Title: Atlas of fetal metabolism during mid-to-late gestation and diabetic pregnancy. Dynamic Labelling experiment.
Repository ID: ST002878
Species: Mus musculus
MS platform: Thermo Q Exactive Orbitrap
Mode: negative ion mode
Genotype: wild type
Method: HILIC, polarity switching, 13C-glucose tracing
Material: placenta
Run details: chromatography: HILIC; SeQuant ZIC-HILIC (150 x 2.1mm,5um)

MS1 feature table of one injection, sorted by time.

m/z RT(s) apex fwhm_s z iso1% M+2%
371.1112 499 2.7e4 13 - - -
361.9173 499 2.7e4 16 - - -
493.8781 499 2.6e4 13 - - -
377.9201 499 2.6e4 13 - - -
425.9818 499 2.2e4 13 - - -
269.2111 499 1.6e4 87 - - -
379.9276 502 1.2e5 20 - - -
477.9040 502 7.1e4 23 - - -
420.0196 502 4.5e4 16 - - -
349.0442 502 4.4e4 16 - - -
145.0502 502 3.5e4 43 - - -
114.9347 502 3.2e4 175 - - -
350.0482 502 3.1e4 16 - - -
494.1659 502 2.9e4 20 - - -
310.5297 502 2.8e4 16 - - -
303.9331 502 2.7e4 20 - - -
716.8996 502 2.6e4 13 - - -
122.0338 502 2.2e4 75 - - -
515.8595 502 2.0e4 23 - - -
189.0501 505 1.8e5 23 - - -
276.0237 505 1.4e5 10 - - -
72.9916 505 1.0e5 26 - - -
274.0242 505 9.0e4 13 - - -
252.9719 505 8.2e4 23 - - -
308.9906 505 7.7e4 13 - - -
154.9945 505 6.8e4 23 - - -
72.0157 505 5.1e4 26 - - -
136.9839 505 4.5e4 19 - - -
575.8802 505 4.3e4 23 - - -
260.1237 505 4.3e4 20 - - -
499.8859 505 4.2e4 32 - - -
119.0155 505 3.3e4 19 - - -
91.0296 505 2.6e4 23 - - -
353.1476 505 2.4e4 39 - - -
591.8545 505 2.0e4 23 - - -
401.9096 505 1.9e4 35 - - -
73.0190 505 1.9e4 19 - - -
281.2474 505 1.8e4 280 - - -
238.9756 508 1.0e5 16 - - -
356.9977 508 9.2e4 19 - - -
